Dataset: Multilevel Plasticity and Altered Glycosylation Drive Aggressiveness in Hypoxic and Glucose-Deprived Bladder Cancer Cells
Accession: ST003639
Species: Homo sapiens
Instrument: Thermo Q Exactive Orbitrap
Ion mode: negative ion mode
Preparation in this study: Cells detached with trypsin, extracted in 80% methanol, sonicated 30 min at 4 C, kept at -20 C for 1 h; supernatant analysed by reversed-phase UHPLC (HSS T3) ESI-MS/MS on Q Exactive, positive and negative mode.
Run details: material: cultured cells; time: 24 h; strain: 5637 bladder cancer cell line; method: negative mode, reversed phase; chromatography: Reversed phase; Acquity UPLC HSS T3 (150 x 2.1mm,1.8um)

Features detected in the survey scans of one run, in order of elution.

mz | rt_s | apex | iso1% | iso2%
212.8570 | 53 | 2.0e5 | - | -
158.8922 | 53 | 1.8e5 | - | -
321.8092 | 53 | 1.6e5 | - | -
360.7429 | 53 | 1.4e5 | - | -
346.7670 | 53 | 1.3e5 | - | -
348.8207 | 53 | 1.2e5 | - | -
259.0231 | 54 | 5.4e5 | - | -
439.6855 | 54 | 5.4e5 | - | -
415.6482 | 54 | 5.0e5 | - | -
280.8017 | 54 | 4.4e5 | - | -
220.7980 | 54 | 4.4e5 | - | -
202.9095 | 54 | 4.2e5 | - | -
264.7819 | 54 | 4.0e5 | - | -
443.6793 | 54 | 3.8e5 | - | -
223.8428 | 54 | 3.1e5 | - | -
218.8009 | 54 | 2.9e5 | - | -
199.7309 | 54 | 2.8e5 | - | -
140.9173 | 54 | 2.7e5 | - | -
246.8487 | 54 | 2.3e5 | - | -
281.8017 | 54 | 2.3e5 | - | -
129.0185 | 54 | 2.2e5 | - | -
340.7578 | 54 | 2.2e5 | - | -
176.9113 | 54 | 2.1e5 | - | -
346.6716 | 54 | 2.1e5 | - | -
288.8078 | 54 | 2.0e5 | - | -
186.9150 | 54 | 1.8e5 | - | -
302.7841 | 54 | 1.8e5 | - | -
286.8115 | 54 | 1.7e5 | - | -
199.8206 | 54 | 1.5e5 | - | -
232.8736 | 54 | 1.3e5 | - | -
326.7819 | 54 | 1.1e5 | - | -
342.7549 | 54 | 1.0e5 | - | -
228.8521 | 56 | 5.5e5 | - | -
195.7392 | 56 | 5.1e5 | - | -
202.8279 | 56 | 4.8e5 | - | -
326.8295 | 56 | 4.7e5 | - | -
221.8455 | 56 | 4.4e5 | - | -
148.8907 | 56 | 4.2e5 | - | -
194.8784 | 56 | 4.1e5 | - | -
282.7988 | 56 | 3.9e5 | - | -
230.8493 | 56 | 3.9e5 | - | -
165.8360 | 56 | 3.8e5 | - | -
190.8924 | 56 | 3.5e5 | - | -
272.7403 | 56 | 3.5e5 | - | -
250.8607 | 56 | 3.1e5 | - | -
192.8895 | 56 | 2.9e5 | - | -
324.7851 | 56 | 2.8e5 | - | -
125.0001 | 56 | 2.5e5 | - | -
288.7127 | 56 | 2.3e5 | - | -
210.8641 | 56 | 2.3e5 | - | -
328.8266 | 56 | 2.3e5 | - | -
226.8366 | 56 | 2.2e5 | - | -
252.8372 | 56 | 2.2e5 | - | -
166.9690 | 56 | 2.1e5 | - | -
232.9029 | 56 | 2.1e5 | - | -
338.7608 | 56 | 2.1e5 | - | -
348.6684 | 56 | 2.0e5 | - | -
250.8401 | 56 | 2.0e5 | - | -
322.7882 | 56 | 1.9e5 | - | -
198.9241 | 56 | 1.9e5 | - | -
336.9260 | 56 | 1.8e5 | - | -
330.6992 | 56 | 1.8e5 | - | -
274.7375 | 56 | 1.8e5 | - | -
210.8912 | 56 | 1.7e5 | - | -
290.7098 | 56 | 1.7e5 | - | -
210.8995 | 56 | 1.7e5 | - | -
286.7156 | 56 | 1.6e5 | - | -
208.9025 | 56 | 1.6e5 | - | -
266.7788 | 56 | 1.5e5 | - | -
278.7582 | 56 | 1.4e5 | - | -
402.7577 | 56 | 1.3e5 | - | -
284.7958 | 56 | 1.3e5 | - | -
356.7225 | 56 | 1.1e5 | - | -
174.9146 | 57 | 5.7e5 | - | -
268.8709 | 57 | 5.4e5 | - | -
286.8402 | 57 | 3.6e5 | - | -
342.8024 | 57 | 3.1e5 | - | -
197.7799 | 57 | 2.9e5 | - | -
117.0184 | 57 | 2.7e5 | - | -
252.8931 | 57 | 2.5e5 | - | -
130.9565 | 57 | 2.5e5 | - | -
268.8234 | 57 | 2.3e5 | - | -
195.7831 | 57 | 2.2e5 | - | -
254.8816 | 57 | 2.1e5 | - | -
344.7993 | 57 | 2.1e5 | - | -
306.8253 | 57 | 2.1e5 | - | -
252.9057 | 57 | 2.0e5 | - | -
279.8047 | 57 | 2.0e5 | - | -
388.8308 | 57 | 1.8e5 | - | -
270.8678 | 57 | 1.8e5 | - | -
142.9744 | 57 | 1.8e5 | - | -
170.8928 | 57 | 1.7e5 | - | -
304.7809 | 57 | 1.7e5 | - | -
283.8463 | 57 | 1.7e5 | - | -
330.8712 | 57 | 1.7e5 | - | -
138.9537 | 57 | 1.6e5 | - | -
400.7609 | 57 | 1.6e5 | - | -
290.8525 | 57 | 1.3e5 | - | -
418.6062 | 57 | 1.1e5 | - | -
220.8464 | 57 | 1.1e5 | - | -
